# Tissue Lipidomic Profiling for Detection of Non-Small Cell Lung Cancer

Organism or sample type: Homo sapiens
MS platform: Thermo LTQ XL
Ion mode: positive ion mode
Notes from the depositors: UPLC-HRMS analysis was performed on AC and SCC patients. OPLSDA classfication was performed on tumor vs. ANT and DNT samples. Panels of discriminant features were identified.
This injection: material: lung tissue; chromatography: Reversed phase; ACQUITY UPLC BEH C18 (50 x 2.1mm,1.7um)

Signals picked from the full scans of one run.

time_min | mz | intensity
10.70 | 837.673 | 1.2e7
10.74 | 605.543 | 1.3e7
10.74 | 686.564 | 7.6e6
10.76 | 717.553 | 7.1e6
10.76 | 776.607 | 6.4e6
10.76 | 822.590 | 5.4e6
10.80 | 840.636 | 6.4e6
10.82 | 746.561 | 2.5e8
10.82 | 662.564 | 5.3e6
10.90 | 784.574 | 6.4e6
10.94 | 736.567 | 8.6e6
10.96 | 844.596 | 2.6e7
10.96 | 824.642 | 1.5e7
10.96 | 606.547 | 6.7e6
10.97 | 772.575 | 1.4e7
11.01 | 845.600 | 1.6e7
11.01 | 761.641 | 9.5e6
11.05 | 818.581 | 3.1e7
11.05 | 747.600 | 1.3e7
11.09 | 815.681 | 5.9e6
11.15 | 773.579 | 5.7e6
11.17 | 772.613 | 2.1e7
11.17 | 814.678 | 1.8e7
11.19 | 792.556 | 5.7e6
11.23 | 774.649 | 2.2e7
11.25 | 831.685 | 5.7e7
11.27 | 780.581 | 7.8e7
11.31 | 773.615 | 8.0e6
11.33 | 781.585 | 3.8e7
11.33 | 826.679 | 8.3e6
11.33 | 811.595 | 7.4e6
11.33 | 798.627 | 6.6e6
11.34 | 773.645 | 4.2e7
11.38 | 825.676 | 1.8e7
11.38 | 802.623 | 1.3e7
11.38 | 805.670 | 6.6e6
11.38 | 870.612 | 6.2e6
11.48 | 799.660 | 1.0e8
11.48 | 758.213 | 2.9e7
11.52 | 748.613 | 4.5e7
11.58 | 724.520 | 5.6e6
11.60 | 850.658 | 1.1e7
11.68 | 824.643 | 1.4e7
11.68 | 665.574 | 5.9e6
11.68 | 851.662 | 5.6e6
11.68 | 663.446 | 5.4e6
11.70 | 342.304 | 6.4e6
11.70 | 627.528 | 5.7e6
11.72 | 774.625 | 3.7e7
11.72 | 782.594 | 1.5e7
11.72 | 829.670 | 1.1e7
11.72 | 646.541 | 7.8e6
11.74 | 662.564 | 1.9e8
11.76 | 341.301 | 2.0e7
11.80 | 667.520 | 2.2e7
11.80 | 688.579 | 8.3e6
11.80 | 825.644 | 7.4e6
11.80 | 783.600 | 7.0e6
11.86 | 645.538 | 1.6e7
11.86 | 776.636 | 5.7e6
11.88 | 876.674 | 1.7e7
11.88 | 612.550 | 6.2e6
11.94 | 339.341 | 5.8e6
11.98 | 744.582 | 5.7e6
12.00 | 384.343 | 1.1e7
12.02 | 806.597 | 8.9e6
12.10 | 338.338 | 1.8e7
12.12 | 826.657 | 1.3e7
12.12 | 704.551 | 7.1e6
12.14 | 730.567 | 1.1e8
12.29 | 800.643 | 8.0e6
12.29 | 801.646 | 7.6e6
12.31 | 638.565 | 2.2e7
12.31 | 643.521 | 8.4e6
12.31 | 853.678 | 7.0e6
12.35 | 756.582 | 1.4e7
12.37 | 852.674 | 1.4e7
12.45 | 835.656 | 1.3e7
12.53 | 817.686 | 6.6e6
12.55 | 813.595 | 5.3e6
12.59 | 813.674 | 1.0e9
12.69 | 790.622 | 1.3e7
12.78 | 787.659 | 3.1e8
12.88 | 817.641 | 8.3e6
12.88 | 791.626 | 5.6e6
12.91 | 839.690 | 3.0e7
12.91 | 646.605 | 2.7e7
12.99 | 816.638 | 9.9e6
13.01 | 647.609 | 1.7e7
13.15 | 647.451 | 1.7e7
13.15 | 620.591 | 1.1e7
13.19 | 602.580 | 7.4e6
13.21 | 664.579 | 7.9e6
13.25 | 628.595 | 1.7e7
13.34 | 800.606 | 9.4e6
13.34 | 842.654 | 7.0e6
13.34 | 850.620 | 5.2e6
13.37 | 338.338 | 1.2e7
13.37 | 810.672 | 1.2e7
13.39 | 774.592 | 1.3e7
